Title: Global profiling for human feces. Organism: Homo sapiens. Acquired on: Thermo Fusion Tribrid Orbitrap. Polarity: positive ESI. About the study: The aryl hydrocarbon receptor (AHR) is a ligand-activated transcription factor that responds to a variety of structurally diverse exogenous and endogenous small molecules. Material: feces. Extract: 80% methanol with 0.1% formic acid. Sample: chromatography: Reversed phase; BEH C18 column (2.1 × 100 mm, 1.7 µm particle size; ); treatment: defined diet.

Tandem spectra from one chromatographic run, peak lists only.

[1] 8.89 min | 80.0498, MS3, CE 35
vs (over 70%): [80.0497]
m (10 to 30%): [53.0389]
w (up to 10%): [67.3180]

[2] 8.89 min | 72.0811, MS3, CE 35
vs (over 70%): [72.0811]
s (30 to 70%): [57.0578]
m (10 to 30%): [55.0546, 70.0655, 56.0501]
w (up to 10%): [69.2045, 65.2148]

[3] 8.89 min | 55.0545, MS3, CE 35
vs (over 70%): [52.2934, 51.1671, 52.8025, 51.4184]

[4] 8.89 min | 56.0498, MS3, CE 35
vs (over 70%): [56.0502]

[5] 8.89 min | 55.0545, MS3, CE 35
vs (over 70%): [53.2783]

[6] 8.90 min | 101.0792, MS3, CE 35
vs (over 70%): [69.1574, 82.7518]

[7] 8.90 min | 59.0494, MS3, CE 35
vs (over 70%): [58.3707]

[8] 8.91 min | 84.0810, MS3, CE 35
vs (over 70%): [84.0810]
s (30 to 70%): [56.0497]
w (up to 10%): [55.0548, 82.0656, 67.0546, 57.9185, 63.0434]

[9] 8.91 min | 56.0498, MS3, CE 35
vs (over 70%): [54.3826, 52.9128]

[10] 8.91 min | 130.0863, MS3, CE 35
vs (over 70%): [84.0807, 113.4353, 102.7296]

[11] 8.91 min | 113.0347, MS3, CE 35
vs (over 70%): [60.5049, 81.9004, 50.7287, 57.1286, 66.1046, 104.1260, 52.8783, 94.6151, 92.5961, 51.5961, 104.8707, 108.4977, 62.3621, 108.7500]

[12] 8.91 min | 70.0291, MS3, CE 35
vs (over 70%): [52.6593, 55.6834, 55.6185]

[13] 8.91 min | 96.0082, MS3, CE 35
vs (over 70%): [52.6728, 90.9769, 86.2032, 64.6486, 73.3914, 62.4532, 66.7876, 80.0748, 92.5237, 92.5380, 68.5854, 50.8310, 70.9882, 67.1037]

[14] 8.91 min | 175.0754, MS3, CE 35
vs (over 70%): [175.0757]
s (30 to 70%): [133.0644]
m (10 to 30%): [91.0548, 147.0815]
w (up to 10%): [148.1811, 119.0862, 105.0709, 132.0564, 107.0489]

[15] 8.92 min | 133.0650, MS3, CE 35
vs (over 70%): [79.0546]
s (30 to 70%): [103.0556, 105.0708, 99.8042, 78.3260]

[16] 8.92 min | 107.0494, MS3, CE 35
vs (over 70%): [95.0495, 107.0497, 77.0387]

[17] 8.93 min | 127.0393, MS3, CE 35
vs (over 70%): [127.0392]
m (10 to 30%): [109.0291]
w (up to 10%): [53.0389]

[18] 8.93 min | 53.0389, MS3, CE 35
vs (over 70%): [51.0233]
s (30 to 70%): [51.5172, 51.1610]

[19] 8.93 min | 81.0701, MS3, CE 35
vs (over 70%): [79.0544, 53.0385, 52.5139]

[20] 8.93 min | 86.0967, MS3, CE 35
vs (over 70%): [53.3770, 67.4851, 69.5351, 73.5036, 80.4522, 64.8415, 51.8616]
s (30 to 70%): [51.7979, 57.8071, 62.4209, 58.4927, 53.1724, 58.7121, 59.5862]

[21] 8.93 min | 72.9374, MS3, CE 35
vs (over 70%): [72.9377]
s (30 to 70%): [52.2161]

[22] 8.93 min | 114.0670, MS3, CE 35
vs (over 70%): [94.7191, 106.1066, 58.0104]

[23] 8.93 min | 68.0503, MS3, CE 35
vs (over 70%): [58.8422, 50.2445, 55.7627, 51.8859, 53.7945, 63.3198, 55.1617]

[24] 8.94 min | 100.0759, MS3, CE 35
vs (over 70%): [100.0757]
s (30 to 70%): [56.0498]

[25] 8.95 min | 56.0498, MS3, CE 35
vs (over 70%): [56.0497]
s (30 to 70%): [51.3177]

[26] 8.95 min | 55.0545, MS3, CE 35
vs (over 70%): [52.5928, 52.7689, 50.5476]
s (30 to 70%): [50.6247]

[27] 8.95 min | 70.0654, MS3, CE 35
vs (over 70%): [70.0654]
w (up to 10%): [58.4640, 57.8728, 62.5864, 65.1053, 52.3937, 51.8933, 58.7874, 51.8627]

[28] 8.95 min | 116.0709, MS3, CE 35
vs (over 70%): [51.6090, 82.5387]

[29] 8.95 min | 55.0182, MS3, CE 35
vs (over 70%): [52.0107, 51.6499, 51.7908]

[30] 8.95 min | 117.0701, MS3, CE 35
vs (over 70%): [117.0701, 115.0550]
s (30 to 70%): [91.0546, 103.7702, 90.0759]

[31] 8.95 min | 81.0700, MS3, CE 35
vs (over 70%): [50.5077, 69.9153, 74.3109, 60.5771, 60.8669, 50.4118, 66.4808, 61.9043, 62.6945, 74.5408, 67.0205, 65.9049, 54.4638, 78.5507]

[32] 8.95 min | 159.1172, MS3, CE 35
vs (over 70%): [100.1650, 147.8400, 84.5971, 73.6164]

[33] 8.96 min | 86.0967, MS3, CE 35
vs (over 70%): [86.0963]
m (10 to 30%): [80.4014, 80.4923]

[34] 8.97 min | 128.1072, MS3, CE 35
vs (over 70%): [95.2004, 68.3626, 100.9564, 89.3175, 103.4724, 50.7298, 77.6792, 65.9860, 84.7889, 121.8824, 70.3299, 54.3206, 84.7024, 74.6944]

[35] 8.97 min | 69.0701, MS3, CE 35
vs (over 70%): [58.0131]

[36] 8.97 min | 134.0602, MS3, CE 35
vs (over 70%): [134.0610, 106.0657]
m (10 to 30%): [74.3431, 91.0397, 79.0540, 70.5660]

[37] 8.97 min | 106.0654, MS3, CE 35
vs (over 70%): [106.0652]
s (30 to 70%): [77.0387, 79.0541]
m (10 to 30%): [95.0493]

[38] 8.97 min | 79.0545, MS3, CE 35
vs (over 70%): [77.0390]
s (30 to 70%): [79.0545]
m (10 to 30%): [66.5400, 70.3096]

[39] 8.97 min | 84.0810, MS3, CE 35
vs (over 70%): [58.4027, 80.7799, 54.3049, 68.6858, 75.1757, 66.6419, 62.5613, 53.9012, 63.3579, 53.4575, 68.0913, 66.8746, 63.3702, 64.0236]

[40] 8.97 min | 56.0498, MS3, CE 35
vs (over 70%): [53.0317, 53.2217]

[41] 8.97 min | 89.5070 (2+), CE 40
vs (over 70%): [72.9374, 113.9640]
s (30 to 70%): [72.0810, 131.9747]
m (10 to 30%): [87.0041, 178.2792, 55.9348, 72.0447]
w (up to 10%): [99.9483, 108.9590, 146.0169, 176.6734, 78.0780, 58.9648]

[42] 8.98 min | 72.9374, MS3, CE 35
vs (over 70%): [72.9374]
s (30 to 70%): [55.9345, 53.4382, 52.8047]

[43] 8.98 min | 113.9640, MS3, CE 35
vs (over 70%): [72.9374]

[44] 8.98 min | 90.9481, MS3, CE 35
vs (over 70%): [75.4850, 69.2094, 57.1725, 66.5826, 74.2498, 70.0264, 76.3331, 61.3653, 75.9104, 68.0400, 74.1266, 59.4066]
s (30 to 70%): [72.6619, 80.8360]

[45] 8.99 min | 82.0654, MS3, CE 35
vs (over 70%): [55.0546, 71.5560, 73.8680]

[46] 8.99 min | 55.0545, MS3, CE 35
vs (over 70%): [50.4213, 50.5460, 53.1684]

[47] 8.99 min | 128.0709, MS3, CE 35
vs (over 70%): [124.1466, 125.9124]

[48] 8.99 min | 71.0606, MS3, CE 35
vs (over 70%): [71.0605]
s (30 to 70%): [55.0292, 56.0375]

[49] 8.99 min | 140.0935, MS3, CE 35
vs (over 70%): [71.0608, 60.8555, 115.9917]
s (30 to 70%): [123.6531, 53.2924]

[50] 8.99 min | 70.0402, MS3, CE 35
vs (over 70%): [58.9781, 50.1475, 63.7894, 67.1967, 61.8367, 67.2242, 53.9402, 63.6553, 54.8035, 59.3911, 67.2330, 61.3900]

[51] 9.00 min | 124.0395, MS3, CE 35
vs (over 70%): [124.0398]
s (30 to 70%): [80.0497]
m (10 to 30%): [78.0340]
w (up to 10%): [96.0444, 55.5884, 79.8037, 71.8885, 76.7614]

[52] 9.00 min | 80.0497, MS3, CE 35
vs (over 70%): [80.0497]
m (10 to 30%): [53.0389]
w (up to 10%): [60.4238]

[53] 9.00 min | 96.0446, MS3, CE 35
vs (over 70%): [96.0444]
m (10 to 30%): [78.0346]
w (up to 10%): [68.0497]

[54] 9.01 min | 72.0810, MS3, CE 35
vs (over 70%): [72.0811]
m (10 to 30%): [55.0546, 57.0577, 70.0652, 56.0496]

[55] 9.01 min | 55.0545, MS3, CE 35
vs (over 70%): [52.4322, 53.1804, 52.9637]

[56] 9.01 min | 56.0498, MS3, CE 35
vs (over 70%): [56.0495, 53.7109]

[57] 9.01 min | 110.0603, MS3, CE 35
vs (over 70%): [110.0608]
s (30 to 70%): [65.3902, 63.7666, 60.3604]
m (10 to 30%): [71.6675, 74.9066, 59.9647, 91.6547, 76.0856, 60.8831, 76.9703, 65.0942, 62.7548, 103.1303]

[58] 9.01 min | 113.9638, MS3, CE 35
vs (over 70%): [72.9374]
m (10 to 30%): [51.0726, 107.2495, 77.3970, 57.3601, 77.3041, 52.5729, 60.1796, 62.8376, 52.9481, 53.9313, 73.6226, 109.7854, 78.7505]

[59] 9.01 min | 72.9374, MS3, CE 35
vs (over 70%): [55.9348, 72.9376]
s (30 to 70%): [52.8736]

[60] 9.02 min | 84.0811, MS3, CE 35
vs (over 70%): [84.0809]
s (30 to 70%): [56.0497]
w (up to 10%): [82.0649, 55.0546, 50.6668]

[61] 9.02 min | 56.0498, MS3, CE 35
vs (over 70%): [56.2978]

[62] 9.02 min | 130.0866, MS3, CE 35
vs (over 70%): [75.1466]

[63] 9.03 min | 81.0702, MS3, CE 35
vs (over 70%): [79.0544, 81.0703]
s (30 to 70%): [53.0390]

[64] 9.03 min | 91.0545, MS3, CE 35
vs (over 70%): [91.0544]
s (30 to 70%): [65.0390]

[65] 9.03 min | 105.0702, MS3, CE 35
vs (over 70%): [79.0543, 105.0704]
s (30 to 70%): [103.0554, 77.0385, 95.0491]

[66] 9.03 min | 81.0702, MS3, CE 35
vs (over 70%): [79.0544, 81.0699]
s (30 to 70%): [53.0389, 57.8732]

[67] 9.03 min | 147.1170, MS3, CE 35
vs (over 70%): [119.0863, 105.0711]
s (30 to 70%): [91.0541, 66.1819]

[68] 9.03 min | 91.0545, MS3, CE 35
vs (over 70%): [91.0540]
s (30 to 70%): [65.0390]
m (10 to 30%): [62.4670]

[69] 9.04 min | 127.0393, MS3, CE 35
vs (over 70%): [127.0388]
m (10 to 30%): [53.0387]
w (up to 10%): [109.0286]

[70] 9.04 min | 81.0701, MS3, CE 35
vs (over 70%): [79.0542]
s (30 to 70%): [53.0387, 64.3008]

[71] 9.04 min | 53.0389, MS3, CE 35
vs (over 70%): [51.0235]

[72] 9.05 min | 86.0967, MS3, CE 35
vs (over 70%): [74.7437, 73.3618, 54.2098, 86.0964, 65.1003, 62.4347, 60.6332, 73.7502, 51.9260, 51.5908, 78.6525, 70.5793, 52.1811, 53.8571]

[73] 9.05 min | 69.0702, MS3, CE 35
vs (over 70%): [55.1760, 65.7791, 50.6772, 66.6328, 56.1425, 53.9203, 55.6668, 50.8877, 58.9082, 55.1649, 54.6758, 53.5343, 57.2929, 65.6252]

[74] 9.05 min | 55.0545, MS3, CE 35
vs (over 70%): [52.8727, 50.6658, 51.0434, 52.8667]

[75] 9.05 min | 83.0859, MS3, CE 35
vs (over 70%): [51.8489]

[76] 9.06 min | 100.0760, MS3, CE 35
vs (over 70%): [100.0760]
s (30 to 70%): [56.0499]
m (10 to 30%): [68.3895, 69.8872, 60.2522, 60.7099]

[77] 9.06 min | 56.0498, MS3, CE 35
vs (over 70%): [56.0499]
s (30 to 70%): [54.0011, 51.4458, 50.8897, 52.7993, 53.5172]

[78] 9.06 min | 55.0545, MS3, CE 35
vs (over 70%): [51.1767, 52.6978, 50.2823, 50.1647]

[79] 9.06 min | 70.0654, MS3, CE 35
vs (over 70%): [70.0654]
w (up to 10%): [58.4733, 65.0390, 54.5886, 54.2569, 51.5788, 64.7462, 63.7182, 50.6547, 50.5621, 57.3685, 61.7667, 50.2937, 54.8298]

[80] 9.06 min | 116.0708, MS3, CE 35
vs (over 70%): [60.1845, 53.5309, 53.4797, 75.6398, 63.0137, 98.7240, 84.7623, 70.0347, 73.8082, 57.0943, 58.2274, 91.2658, 85.8802, 85.0867]

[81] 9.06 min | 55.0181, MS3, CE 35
vs (over 70%): [52.2108, 50.3865, 50.8613]

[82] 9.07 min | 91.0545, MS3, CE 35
vs (over 70%): [91.0544]
s (30 to 70%): [65.0389]
m (10 to 30%): [63.0240]

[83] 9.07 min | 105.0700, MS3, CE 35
vs (over 70%): [105.0701, 77.0395, 59.5900]
s (30 to 70%): [70.9940]

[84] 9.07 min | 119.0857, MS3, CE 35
vs (over 70%): [91.0541, 69.4673, 114.2278, 84.9912]

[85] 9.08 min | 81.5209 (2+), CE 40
vs (over 70%): [56.9651]
s (30 to 70%): [58.5049]
m (10 to 30%): [67.5101, 53.0389, 79.0544]
w (up to 10%): [79.0182, 70.0128, 61.0076, 98.9290, 53.7199, 65.6989, 66.9191, 64.9834]

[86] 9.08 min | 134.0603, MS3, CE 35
vs (over 70%): [134.0601]
s (30 to 70%): [106.0653, 79.0549, 61.0626, 50.8394]

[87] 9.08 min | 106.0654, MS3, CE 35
vs (over 70%): [106.0656]
s (30 to 70%): [79.0546, 77.0390]
m (10 to 30%): [102.2725, 80.2090]

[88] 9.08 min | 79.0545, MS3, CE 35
vs (over 70%): [77.0392]
m (10 to 30%): [62.6217, 57.5412, 57.8241, 59.3537, 79.0544, 53.6598, 54.6725, 50.0068, 72.4620, 69.5408, 53.7856, 70.7989, 51.0331]

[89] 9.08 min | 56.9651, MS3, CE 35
vs (over 70%): [56.9650]
m (10 to 30%): [50.4261, 50.4840, 51.7991]

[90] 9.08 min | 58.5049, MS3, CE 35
vs (over 70%): [53.9141, 50.5600, 56.9195, 52.3539, 55.7156, 55.3371]

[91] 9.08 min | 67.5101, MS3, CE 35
vs (over 70%): [52.1755, 51.3157, 58.1385, 64.0341, 63.8835, 50.4772, 62.4074, 56.5080]
s (30 to 70%): [57.9088, 54.4904]
